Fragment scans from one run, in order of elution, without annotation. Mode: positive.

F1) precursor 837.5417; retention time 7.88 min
577.519 999
575.509 381
578.528 292
808.002 272
576.512 148
579.528 115
184.073 90
836.025 87
239.243 87
779.967 82
230.089 78
261.101 74
835.634 69
541.190 67
834.509 62
383.234 61
425.314 60
313.295 59
730.353 59
240.234 58
263.231 58
547.077 58
596.370 58
604.232 57
781.572 55
518.144 54
806.575 54
270.985 54

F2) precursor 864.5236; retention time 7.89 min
806.573 999
747.488 605
807.574 350
808.604 240
748.503 235
623.536 196
624.492 193
623.496 191
533.376 180
502.328 168
393.678 167
597.023 165
393.168 155
848.692 146
824.539 139
472.979 136
808.568 136
356.838 130
811.524 130
544.961 128
773.146 126
861.539 121
722.421 118
283.030 115
828.530 115
828.484 113
734.594 112
861.940 112

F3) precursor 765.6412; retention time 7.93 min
577.518 999
762.618 880
765.644 836
761.611 652
500.390 537
502.407 486
763.623 484
578.520 389
498.379 287
499.382 283
236.151 209
579.526 178
501.386 163
480.369 161
352.287 139
576.506 120
239.241 106
597.485 105
496.354 99
482.388 84
313.268 82
201.129 75
575.512 75
351.267 73
580.540 66
185.069 64
503.411 63
266.259 62

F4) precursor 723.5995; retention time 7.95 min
723.598 999
498.387 663
474.374 385
460.359 372
461.375 372
667.346 302
254.177 263
551.494 260
499.373 258
581.542 252
337.210 250
222.226 239
577.538 219
268.963 213
550.480 213
442.351 187
579.505 182
580.518 182
443.287 179
555.571 177
615.357 172
480.363 169
629.038 169
313.272 154
643.023 154
449.217 151
649.053 151
649.433 151

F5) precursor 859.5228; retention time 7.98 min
283.018 999
577.521 151
603.534 108
859.516 101
502.328 96
478.334 81
284.023 79
285.020 79
336.070 75
578.521 75
185.087 63
589.243 62
601.534 62
324.131 61
576.511 61
312.232 60
695.394 57
348.152 56
846.034 56
508.160 55
579.520 52
566.211 51
296.953 50
595.282 49
577.246 48
265.254 47
696.509 46
475.000 45

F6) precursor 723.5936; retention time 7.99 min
723.595 999
460.364 540
253.193 250
328.072 225
451.833 225
462.351 220
579.523 213
499.382 202
603.920 170
720.581 163
500.017 161
697.653 159
314.278 154
350.948 152
500.392 152
461.357 145
486.364 145
351.018 138
393.297 138
424.192 136
667.633 134
559.315 132
461.400 127
667.528 127
466.237 123
480.368 123
719.484 123
266.253 120

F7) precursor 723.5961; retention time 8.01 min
723.592 999
460.363 296
580.557 259
480.371 257
456.365 231
579.005 170
474.376 163
457.127 150
442.356 145
500.386 145
442.380 142
578.504 133
345.214 129
575.494 128
660.538 128
507.228 119
319.966 114
391.222 112
461.356 110
339.170 107
606.480 105
397.383 103
574.371 103
660.616 100
472.372 94
514.765 93
545.467 93
579.514 91

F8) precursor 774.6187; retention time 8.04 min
774.620 999
184.074 400
772.618 236
613.275 151
740.426 147
355.207 145
185.073 138
694.009 132
575.809 128
404.268 125
523.492 120
697.085 120
712.102 120
327.133 118
577.510 105
759.456 102
575.500 101
603.535 100
281.011 95
771.581 95
464.054 94
491.145 94
720.483 94
332.267 90
553.258 88
717.045 88
739.426 85
416.164 83

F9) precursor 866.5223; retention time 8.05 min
806.564 999
747.489 623
807.580 589
601.534 429
808.573 421
748.495 299
623.505 262
624.504 258
827.476 240
602.511 200
621.481 198
611.815 193
749.515 185
805.566 183
524.314 170
864.457 170
539.303 168
285.021 163
748.642 159
582.023 157
497.313 153
536.480 153
535.452 152
417.241 144
605.571 144
742.444 144
829.474 144
577.517 133

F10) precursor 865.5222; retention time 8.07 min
806.560 999
747.492 518
603.539 309
748.493 285
623.502 276
625.510 225
805.564 191
524.293 177
409.282 174
808.561 164
256.963 157
579.559 150
306.975 148
621.464 141
215.138 140
623.025 128
808.737 128
782.642 126
320.092 123
807.562 123
553.270 118
257.070 111
750.496 111
601.511 106
683.505 106
848.951 106
435.070 104
480.345 104

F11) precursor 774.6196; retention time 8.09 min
184.076 999
740.423 718
772.608 586
739.422 581
384.764 554
371.135 540
575.496 477
694.010 477
176.037 463
505.354 441
630.881 441
573.036 427
524.502 400
509.151 386
449.204 372
401.758 368
498.245 368
445.868 359
514.143 354
300.290 331
576.511 331
573.466 327
374.848 322
517.422 318
708.371 318
185.077 309
448.161 309
760.593 304

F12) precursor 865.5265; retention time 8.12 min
806.564 999
807.571 397
747.489 328
623.502 264
748.499 210
808.577 192
601.525 174
745.475 167
826.471 157
809.600 140
741.441 117
748.551 112
204.182 104
444.115 103
624.490 93
603.514 91
645.529 91
583.230 90
600.504 90
605.560 90
417.020 85
761.643 78
503.294 74
780.579 74
355.182 72
806.884 71
647.473 70
580.249 69

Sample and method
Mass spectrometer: maXis
Method: C18 reversed phase, ESI, maXis Q-TOF
Run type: standard
Title: NSF T septentrionalis Fungus Gardens Extracts 01
Accession: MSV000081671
